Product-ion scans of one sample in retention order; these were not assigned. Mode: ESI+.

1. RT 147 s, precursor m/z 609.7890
strong (>30%): 215.140
medium (5-30%): 488.286 277.085 244.166 217.134 216.142 196.061 167.082
weak (<5%): 493.211 455.213 391.233 338.135 310.140 259.074 245.169 245.128 244.129 241.081 226.156 218.138 213.087 195.076 185.092 169.134 147.113 129.102

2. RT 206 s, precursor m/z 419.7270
strong (>30%): 337.224 245.129 230.115 217.134 213.087 183.150 155.082
medium (5-30%): 399.203 371.208 365.218 338.226 302.149 285.195 252.135 246.132 240.171 231.117 224.140 218.137 184.152 156.085 138.128 133.061 127.087 120.081
weak (<5%): 400.205 349.186 342.183 268.166 257.128 253.137 214.090 211.145 195.112 188.144 172.112

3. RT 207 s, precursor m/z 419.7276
strong (>30%): 337.224 245.129 230.114 217.135 183.150 155.082
medium (5-30%): 399.202 371.208 365.218 338.226 302.150 252.135 240.171 231.117 218.137 213.088 184.154 156.085 138.128 133.061 127.087 120.081
weak (<5%): 400.204 366.222 342.182 285.196 284.138 268.164 257.129 253.138 246.132 224.140 214.090 211.146 195.113 188.143

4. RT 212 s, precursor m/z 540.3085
strong (>30%): 215.139 200.139
medium (5-30%): 537.303 426.271 409.245 391.233 326.208 312.192 308.196 294.180 230.114 229.155 216.142 211.144 201.124 195.112 187.144 187.108 183.150 183.112 155.118 141.102 126.055 86.097
weak (<5%): 440.250 425.272 328.220 316.185 228.134 212.146 212.102 184.152 169.134 167.118 126.092 116.071

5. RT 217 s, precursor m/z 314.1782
strong (>30%): 245.129 217.134 120.081
medium (5-30%): 302.148 252.134 246.131 218.137 158.098 155.083 127.086
weak (<5%): 295.126 284.140 229.149 229.136 227.116 219.141 217.169 183.154 179.083 171.147 167.083 165.077 156.086 151.084 148.081 146.097 146.058 144.080 138.064 136.082 130.065 121.083 116.070 110.072 103.057 86.096

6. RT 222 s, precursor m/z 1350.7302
strong (>30%): 530.298 229.156
medium (5-30%): 821.440 607.308 550.287 531.301 437.203 385.244 376.223 302.150 230.158 215.140
weak (<5%): 1350.733 822.442 608.312 581.366 551.290 532.303 399.203 272.160 155.082

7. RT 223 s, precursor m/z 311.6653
strong (>30%): 136.076 120.081 116.071
medium (5-30%): 263.141 236.147 235.143 233.130 217.133 140.069 137.079 121.085 119.049 117.073 107.051 103.053 91.054
weak (<5%): 267.121 264.141 261.126 249.133 246.112 235.113 198.102 197.092 196.087 185.068 170.088 167.073 164.045 141.100 127.085 118.063 110.074 108.053 98.060 93.073

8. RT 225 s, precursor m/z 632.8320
strong (>30%): 244.129 229.155 217.134
medium (5-30%): 609.335 413.205 403.198 399.205 385.216 376.200 375.203 365.219 361.195 360.191 338.227 337.222 300.119 282.109 263.139 261.123 256.129 252.134 246.132 245.130 233.128 231.160 230.158 227.102 218.136 211.145 183.150 155.082 147.077 130.050 120.081 116.070
weak (<5%): 384.229

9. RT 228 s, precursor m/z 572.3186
strong (>30%): 572.320 229.155
medium (5-30%): 473.274 376.223 360.191 263.139 245.128 230.158 217.133 211.143 197.101 183.149
weak (<5%): 459.233 377.226 361.194 344.169 342.182 326.208 298.163 264.143 251.148 246.132 244.129 229.116 215.139 213.124 197.126 195.112 169.133 169.110 129.102 120.081 116.070 110.072 100.051 86.097

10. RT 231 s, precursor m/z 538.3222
strong (>30%): 215.139 185.165
medium (5-30%): 328.223 229.155 216.141 213.160 211.143 183.149 169.134 86.098
weak (<5%): 326.239 326.207 323.151 312.194 279.142 244.129 225.160 214.162 213.124 213.087 212.144 197.129 186.167 183.113 129.104 116.070 110.071

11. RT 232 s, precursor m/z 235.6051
strong (>30%): 185.071 167.060 140.050
medium (5-30%): 213.066 168.063 84.082
weak (<5%): 212.085 195.112 195.054 194.071 186.074 169.069 166.051 141.052 84.046

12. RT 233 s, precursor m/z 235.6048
strong (>30%): 185.070 167.061 140.050
medium (5-30%): 213.065 195.056 186.073 168.065 149.111 119.076 84.081 84.042
weak (<5%): 234.060 215.177 212.083 209.102 191.071 186.187 185.117 176.121 172.070 169.067 143.076 141.058 130.052 128.047 122.097 118.067 117.069 116.046 115.056 110.069 98.973 95.073 84.000 81.947 53.001

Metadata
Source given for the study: environmental samples
Instrument: maXis
Preparation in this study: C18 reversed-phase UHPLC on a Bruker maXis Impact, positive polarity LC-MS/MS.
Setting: cave
Material: bacterial isolate
Data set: Cave Bacteria Metabolic Profiling
Keywords: Cave Bacteria
